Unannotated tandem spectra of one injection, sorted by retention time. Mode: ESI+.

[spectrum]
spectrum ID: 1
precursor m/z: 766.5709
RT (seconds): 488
# mz,abundance
155.184,307
164.005,251
184.076,999
226.962,268
269.233,285
277.213,257
286.044,273
288.919,514
350.882,273
362.955,246
365.157,262
366.143,268
392.299,363
476.821,290
492.767,363
553.245,229
560.885,240
563.599,240
579.542,251
580.544,352
585.511,279
626.519,424
626.554,541
627.551,257
629.782,262
636.708,251
643.531,246
644.798,324
672.712,318
698.469,257
707.518,380
708.504,262
709.523,463
710.505,296
738.631,340
766.573,374

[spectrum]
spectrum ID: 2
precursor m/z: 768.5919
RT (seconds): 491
# mz,abundance
146.983,125
164.011,153
184.075,999
185.077,117
261.266,132
266.256,148
330.179,179
339.297,114
424.854,138
427.170,127
470.851,138
477.334,114
497.842,150
499.887,114
502.369,138
601.513,127
607.542,138
625.527,205
626.510,145
655.073,132
659.067,119
674.856,130
697.491,143
708.721,138
709.524,633
709.829,130
710.525,262
711.476,156
711.530,239
721.350,114
727.468,127
733.044,143
736.037,150
760.590,132
766.583,221
768.587,493

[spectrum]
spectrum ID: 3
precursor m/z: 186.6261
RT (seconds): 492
# mz,abundance
96.071,314
97.959,256
99.992,365
116.960,275
116.975,192
137.086,397
142.159,365
145.001,352
147.935,243
149.118,999
163.896,327

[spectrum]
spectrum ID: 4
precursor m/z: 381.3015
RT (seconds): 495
# mz,abundance
112.030,999
131.002,508
142.021,466
159.194,406
188.924,339
223.054,550
224.850,254
228.045,330
253.190,466
261.140,356
272.932,398
275.136,559
278.866,322
279.265,152
294.821,398
295.187,296
313.212,745
318.857,169
318.900,279
321.913,449
323.218,423
324.239,245
327.249,313
331.213,466
342.242,212
349.244,449
350.867,567
359.234,144
359.267,500
361.254,262
362.288,262

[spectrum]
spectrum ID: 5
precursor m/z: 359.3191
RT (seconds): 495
# mz,abundance
89.892,416
95.086,999
109.101,967
117.095,416
134.946,416
137.133,440
139.008,136
163.143,336
164.075,360
184.075,456
201.191,312
220.218,80
249.257,240
276.157,376
282.912,240
295.204,488
311.016,152
312.876,392
316.070,328
316.994,232
318.203,376
332.221,352

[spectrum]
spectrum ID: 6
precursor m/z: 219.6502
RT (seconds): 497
# mz,abundance
98.984,291
110.017,137
112.993,595
113.103,119
116.932,256
123.117,291
131.003,999
132.003,291
149.014,577
161.111,345
165.106,202
167.022,363
170.966,416
173.069,172
180.127,399
189.923,71
193.068,333
196.008,345
198.956,244
200.001,387
200.929,351
203.124,131
217.075,303
218.141,303

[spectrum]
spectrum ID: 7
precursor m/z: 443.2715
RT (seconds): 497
# mz,abundance
109.104,224
155.016,181
158.043,247
159.043,189
177.015,231
201.087,359
208.106,201
240.920,224
258.052,224
267.267,235
287.159,201
293.180,189
295.194,204
301.222,197
319.181,170
321.211,201
323.230,556
327.242,235
328.849,228
331.221,185
341.135,189
341.240,999
342.242,590
345.231,270
359.247,906
360.295,212
361.245,201
366.863,262
367.214,185
368.214,174
373.263,231
373.303,181
382.834,204
384.264,193
394.233,181
400.286,239

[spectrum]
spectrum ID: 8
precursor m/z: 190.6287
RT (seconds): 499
# mz,abundance
72.082,56
108.905,500
119.018,388
121.032,435
134.099,518
138.997,527
149.121,999
150.126,203
151.096,333
161.108,462
165.956,203

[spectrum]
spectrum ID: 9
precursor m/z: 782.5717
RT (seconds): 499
# mz,abundance
158.968,119
162.952,93
184.075,999
185.075,107
288.933,111
293.903,93
302.248,93
314.088,101
327.270,111
334.303,107
406.795,93
418.910,97
419.260,101
420.325,105
421.343,127
426.323,111
451.225,101
467.308,107
478.818,105
543.452,105
554.245,103
564.767,121
575.497,97
599.515,214
600.508,141
621.856,111
639.595,103
694.451,97
697.486,109
721.505,97
723.502,203
724.530,105
725.600,109
755.406,97
774.506,97
782.574,369

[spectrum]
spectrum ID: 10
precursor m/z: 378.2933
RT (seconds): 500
# mz,abundance
95.083,178
112.029,424
125.128,198
128.048,226
130.999,178
179.180,219
184.067,185
190.978,181
205.043,195
217.149,236
223.053,540
226.156,236
231.000,185
245.161,999
245.217,233
245.264,212
246.159,455
261.156,212
264.276,226
267.282,212
275.899,188
285.270,175
303.291,178
305.091,253
314.222,181
323.229,619
325.221,185
332.228,164
338.168,178
339.245,181
341.243,657
341.315,175
341.396,181
359.247,263
360.258,356
378.296,346

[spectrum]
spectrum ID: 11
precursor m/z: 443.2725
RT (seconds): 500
# mz,abundance
138.025,61
149.013,61
171.012,78
224.906,69
236.921,64
236.942,85
264.273,63
275.159,69
299.185,73
323.230,633
324.232,124
325.250,67
325.304,72
331.230,90
337.140,57
341.240,999
342.240,155
343.197,82
343.247,97
345.242,68
353.052,85
353.991,68
358.246,55
358.340,72
359.207,56
359.250,553
360.251,130
361.262,104
362.868,68
376.069,64
377.264,63
380.823,67
386.229,55
404.847,56
441.321,67
441.354,63

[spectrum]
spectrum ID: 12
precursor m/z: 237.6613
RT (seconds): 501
# mz,abundance
91.057,125
95.083,95
98.976,111
100.990,114
109.102,81
112.988,226
125.099,74
131.002,999
132.003,121
132.924,44
133.014,139
149.014,344
167.026,72
167.163,49
168.861,46
168.923,102
188.016,67
190.165,112

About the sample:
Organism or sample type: Homo sapiens
Mass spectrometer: maXis
This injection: extract: ethyl acetate then methanol; material: sputum; method: Bruker maXis qTOF, positive mode, LC-MS/MS; clinical group: cystic fibrosis
Title: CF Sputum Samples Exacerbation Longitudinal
